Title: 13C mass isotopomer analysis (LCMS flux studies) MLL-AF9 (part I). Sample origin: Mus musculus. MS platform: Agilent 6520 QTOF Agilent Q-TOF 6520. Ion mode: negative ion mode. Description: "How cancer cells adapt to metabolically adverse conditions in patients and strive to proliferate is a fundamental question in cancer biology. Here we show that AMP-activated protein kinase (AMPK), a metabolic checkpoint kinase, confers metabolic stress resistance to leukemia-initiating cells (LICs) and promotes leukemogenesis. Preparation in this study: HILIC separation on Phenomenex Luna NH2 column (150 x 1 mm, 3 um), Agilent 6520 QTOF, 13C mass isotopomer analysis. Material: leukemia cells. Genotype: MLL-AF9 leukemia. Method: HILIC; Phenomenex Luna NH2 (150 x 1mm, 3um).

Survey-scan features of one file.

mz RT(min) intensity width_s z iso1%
254.913 16.36 2.0e4 17 - -
176.936 16.36 1.8e4 17 - -
334.878 16.36 1.1e4 14 - -
198.917 16.36 7.4e3 18 - -
236.902 16.37 3.0e4 16 - -
216.927 16.39 1.7e4 20 - -
136.892 16.41 7.7e3 23 - -
134.894 16.42 2.0e4 14 - -
991.489 16.49 1.1e4 8 1 15
991.688 16.49 1.0e4 9 - -
991.287 16.49 7.8e3 8 1 45
991.887 16.51 7.6e3 10 1 7
379.048 16.64 3.1e4 8 2 27
300.038 16.64 6.1e3 8 1 10
247.055 16.66 4.4e4 8 1 10
229.045 16.66 2.4e4 8 1 11
261.071 16.66 1.9e4 9 1 12
317.098 16.66 8.4e3 9 - -
362.049 16.72 1.4e5 9 1 13
303.083 16.72 1.9e4 7 1 14
771.284 16.72 1.1e4 8 1 45
440.026 16.72 6.6e3 9 1 20
289.067 16.74 2.9e4 6 1 10
271.056 16.74 1.8e4 6 - -
372.969 16.81 6.6e3 13 1 23
411.076 16.84 9.8e3 12 1 22
191.019 16.86 5.1e5 10 1 7
294.992 16.86 1.1e5 12 1 14
192.021 16.86 3.4e4 13 - -
293.996 16.86 2.7e4 12 - -
147.029 16.86 8.0e3 10 - -
85.029 16.86 7.0e3 9 1 6
111.009 16.87 4.3e4 12 1 9
129.018 16.87 2.1e4 10 1 6
173.007 16.87 1.2e4 10 1 9
347.039 16.92 3.8e4 9 1 13
204.032 16.99 4.9e4 8 1 21
248.022 16.99 3.6e4 8 1 17
82.066 16.99 1.3e4 9 1 7
126.055 17.01 2.5e4 8 - -
170.045 17.01 8.8e3 8 1 13
422.088 17.07 7.0e3 10 1 33
579.026 17.22 2.9e4 9 1 22
742.067 17.29 1.4e4 9 1 30
620.019 17.29 6.2e3 9 - -
441.131 17.31 7.4e3 59 - -
402.009 17.64 3.0e4 8 - -
168.990 17.69 1.2e4 9 1 3
402.994 17.84 8.6e4 10 1 12
440.949 17.84 1.3e4 11 1 11
426.021 17.92 3.6e5 10 1 12
463.977 17.92 4.3e4 11 1 15
499.953 17.92 2.1e4 11 1 15
346.056 17.92 1.0e4 12 - -
503.998 17.92 1.0e4 10 1 18
853.051 17.92 7.5e3 8 1 33
521.935 17.92 6.6e3 11 1 15
483.979 17.92 6.1e3 11 1 15
537.909 17.94 1.5e4 11 - -
448.003 17.94 1.0e4 10 1 15
539.907 17.94 6.9e3 11 1 15
247.040 18.09 8.1e3 117 - -
154.945 18.12 5.9e3 100 - -
462.065 18.57 6.5e4 10 1 18
500.021 18.57 2.6e4 10 1 19
230.529 18.57 1.4e4 10 2 19
481.975 18.61 7.3e3 10 - -
338.987 18.62 1.1e4 10 1 12
442.016 18.69 1.8e4 9 1 16
527.967 18.72 7.2e3 13 1 17
426.021 18.74 1.8e4 13 1 13
505.988 18.76 1.2e5 13 1 14
543.943 18.76 4.5e4 13 1 15
217.002 18.76 6.7e3 16 - -
482.960 18.77 2.5e4 13 1 12
581.901 18.77 8.7e3 13 1 13
617.874 18.77 8.5e3 13 1 18
520.916 18.79 1.0e4 13 1 12
744.083 19.02 9.2e3 11 1 29
247.040 19.66 7.8e3 181 - -
257.923 19.87 8.2e3 73 - -
260.918 21.69 6.8e3 161 - -
258.920 22.39 5.3e4 435 - -
332.915 22.52 6.8e3 411 - -
314.905 22.66 6.1e3 243 - -
257.924 22.71 1.3e4 377 - -
980.016 22.72 1.6e4 795 - -
330.918 22.89 1.4e4 432 - -
276.931 23.06 7.2e3 399 - -
260.919 23.11 7.3e3 257 - -
312.908 23.19 1.2e4 365 - -
259.920 23.47 1.1e4 250 - -
259.921 23.99 9.2e3 154 - -
336.898 26.22 1.1e4 290 - -
232.924 26.27 1.7e4 279 - -
154.947 26.29 1.8e4 286 - -
208.934 26.31 9.5e3 334 - -
172.957 26.34 3.1e4 324 - -
136.936 26.36 5.9e3 308 - -
664.318 26.37 6.7e3 10 1 40
